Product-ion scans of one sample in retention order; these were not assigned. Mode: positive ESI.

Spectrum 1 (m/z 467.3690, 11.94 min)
466.533 | 0.080
467.370 | 1.000
467.531 | 0.042

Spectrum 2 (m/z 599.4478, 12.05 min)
269.244 | 0.038
597.446 | 0.043
599.449 | 1.000

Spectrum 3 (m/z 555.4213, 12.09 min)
555.422 | 1.000

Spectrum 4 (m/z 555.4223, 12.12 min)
124.086 | 0.022
553.416 | 0.018
555.422 | 1.000

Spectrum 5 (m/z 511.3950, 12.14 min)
511.396 | 1.000

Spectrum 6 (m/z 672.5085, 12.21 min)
312.293 | 0.122
669.462 | 0.450
669.963 | 0.495
670.467 | 0.312
670.969 | 0.149
672.508 | 1.000

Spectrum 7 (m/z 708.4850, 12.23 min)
671.507 | 0.080
705.484 | 0.090
708.485 | 1.000

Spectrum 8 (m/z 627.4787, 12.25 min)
625.470 | 0.030
627.479 | 1.000

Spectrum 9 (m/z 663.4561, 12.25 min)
153.048 | 0.038
171.137 | 0.023
197.073 | 0.028
283.262 | 0.022
309.277 | 0.028
311.294 | 0.351
312.297 | 0.042
627.485 | 0.051
661.458 | 0.026
661.495 | 0.019
663.456 | 1.000

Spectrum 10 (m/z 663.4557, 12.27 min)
283.268 | 0.047
309.275 | 0.037
311.293 | 0.391
312.298 | 0.049
339.327 | 0.023
575.405 | 0.023
627.475 | 0.042
660.506 | 0.025
661.481 | 0.038
663.456 | 1.000

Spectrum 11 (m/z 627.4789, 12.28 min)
624.521 | 0.042
625.426 | 0.043
625.472 | 0.047
627.479 | 1.000

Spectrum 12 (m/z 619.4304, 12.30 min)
109.022 | 0.018
153.048 | 0.015
171.137 | 0.054
583.456 | 0.035
584.461 | 0.026
617.424 | 0.015
617.465 | 0.027
619.430 | 1.000

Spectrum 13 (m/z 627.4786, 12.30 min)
624.520 | 0.070
625.436 | 0.052
627.479 | 1.000

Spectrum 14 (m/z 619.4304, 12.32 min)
153.049 | 0.033
171.140 | 0.028
255.233 | 0.019
283.264 | 0.026
583.453 | 0.055
584.460 | 0.033
619.430 | 1.000

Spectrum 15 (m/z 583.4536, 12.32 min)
283.263 | 0.030
581.440 | 0.029
583.454 | 1.000

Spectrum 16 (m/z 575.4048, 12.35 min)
109.020 | 0.006
153.047 | 0.006
171.137 | 0.016
199.170 | 0.025
487.353 | 0.010
539.428 | 0.036
540.429 | 0.010
575.405 | 1.000

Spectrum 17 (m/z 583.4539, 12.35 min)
282.275 | 0.025
327.227 | 0.021
580.496 | 0.025
581.442 | 0.025
583.455 | 1.000

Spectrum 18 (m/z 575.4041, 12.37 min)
171.137 | 0.075
539.426 | 0.067
540.431 | 0.038
575.405 | 1.000

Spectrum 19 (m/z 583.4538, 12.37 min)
283.261 | 0.065
327.228 | 0.037
581.391 | 0.039
583.455 | 1.000

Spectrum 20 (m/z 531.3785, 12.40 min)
171.139 | 0.007
199.168 | 0.018
495.401 | 0.062
496.404 | 0.023
531.378 | 1.000

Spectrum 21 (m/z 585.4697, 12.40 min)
583.453 | 0.101
585.468 | 1.000

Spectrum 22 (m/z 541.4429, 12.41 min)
539.427 | 0.481
541.443 | 1.000

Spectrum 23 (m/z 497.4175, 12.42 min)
270.242 | 0.010
270.315 | 0.017
271.317 | 0.010
354.337 | 0.008
494.563 | 0.184
495.567 | 0.169
497.417 | 1.000

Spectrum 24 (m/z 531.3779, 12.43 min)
109.022 | 0.022
171.136 | 0.080
199.169 | 0.067
495.403 | 0.059
496.408 | 0.029
531.378 | 1.000

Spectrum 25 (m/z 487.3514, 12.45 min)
451.373 | 0.022
452.377 | 0.011
485.360 | 0.009
487.352 | 1.000

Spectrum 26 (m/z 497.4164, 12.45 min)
242.281 | 0.030
270.313 | 0.038
494.564 | 0.705
495.566 | 0.644
497.416 | 1.000

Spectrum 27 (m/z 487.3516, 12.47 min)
451.376 | 0.035
452.375 | 0.008
487.351 | 1.000

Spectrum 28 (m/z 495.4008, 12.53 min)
187.034 | 0.025
242.281 | 0.029
270.313 | 0.046
495.402 | 1.000

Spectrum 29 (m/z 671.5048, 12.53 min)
311.293 | 0.076
313.305 | 0.055
669.481 | 0.055
671.505 | 1.000

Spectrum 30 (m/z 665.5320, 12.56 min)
283.261 | 0.067
284.268 | 0.035
309.279 | 0.072
311.294 | 0.579
312.296 | 0.162
367.355 | 0.077
665.534 | 1.000

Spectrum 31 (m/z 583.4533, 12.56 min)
262.253 | 0.052
581.452 | 0.076
583.453 | 1.000

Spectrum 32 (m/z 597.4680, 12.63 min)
597.469 | 1.000

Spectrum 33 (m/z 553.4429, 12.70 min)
550.632 | 0.072
551.635 | 0.043
553.443 | 1.000

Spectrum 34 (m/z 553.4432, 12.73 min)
551.630 | 0.042
553.443 | 1.000

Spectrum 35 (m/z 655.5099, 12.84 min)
655.511 | 1.000

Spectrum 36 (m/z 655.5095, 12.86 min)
653.518 | 0.026
655.511 | 1.000

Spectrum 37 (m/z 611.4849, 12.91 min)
283.261 | 0.045
284.266 | 0.035
611.484 | 1.000

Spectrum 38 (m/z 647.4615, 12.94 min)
171.136 | 0.049
611.484 | 0.042
647.462 | 1.000

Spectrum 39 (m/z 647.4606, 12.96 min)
227.203 | 0.034
611.484 | 0.062
645.510 | 0.035
647.463 | 1.000

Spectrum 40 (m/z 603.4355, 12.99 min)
171.138 | 0.036
567.457 | 0.045
601.483 | 0.025
603.436 | 1.000

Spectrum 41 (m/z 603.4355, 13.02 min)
171.139 | 0.032
567.458 | 0.054
601.475 | 0.056
603.435 | 1.000

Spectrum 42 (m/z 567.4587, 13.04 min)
567.459 | 1.000

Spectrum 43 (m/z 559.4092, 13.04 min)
199.168 | 0.039
227.200 | 0.043
523.435 | 0.047
559.410 | 1.000

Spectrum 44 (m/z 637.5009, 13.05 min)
227.200 | 0.052
283.262 | 0.071
635.523 | 0.118
637.502 | 1.000

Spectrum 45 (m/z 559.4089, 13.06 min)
171.138 | 0.034
523.431 | 0.053
524.434 | 0.037
559.409 | 1.000

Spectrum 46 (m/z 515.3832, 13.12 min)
227.201 | 0.023
479.405 | 0.024
515.382 | 1.000

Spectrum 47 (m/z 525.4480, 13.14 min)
270.244 | 0.017
522.600 | 0.014
523.431 | 0.298
523.607 | 0.013
525.448 | 1.000

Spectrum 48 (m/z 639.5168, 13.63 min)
283.262 | 0.198
284.266 | 0.065
311.292 | 0.230
312.298 | 0.048
637.533 | 0.057
639.517 | 1.000

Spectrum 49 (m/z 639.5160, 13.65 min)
283.263 | 0.066
284.271 | 0.022
311.293 | 0.087
637.524 | 0.015
639.517 | 1.000

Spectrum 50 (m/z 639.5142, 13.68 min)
283.261 | 0.054
311.290 | 0.041
312.297 | 0.015
639.515 | 1.000

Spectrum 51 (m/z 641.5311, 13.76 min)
283.258 | 0.040
639.515 | 0.111
641.533 | 1.000

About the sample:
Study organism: Homo sapiens
MS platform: maXis
Preparation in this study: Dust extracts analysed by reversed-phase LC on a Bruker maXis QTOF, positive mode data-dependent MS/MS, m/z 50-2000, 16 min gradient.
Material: child mattress dust
Health: no asthma
Data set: Mattress Dust
Repository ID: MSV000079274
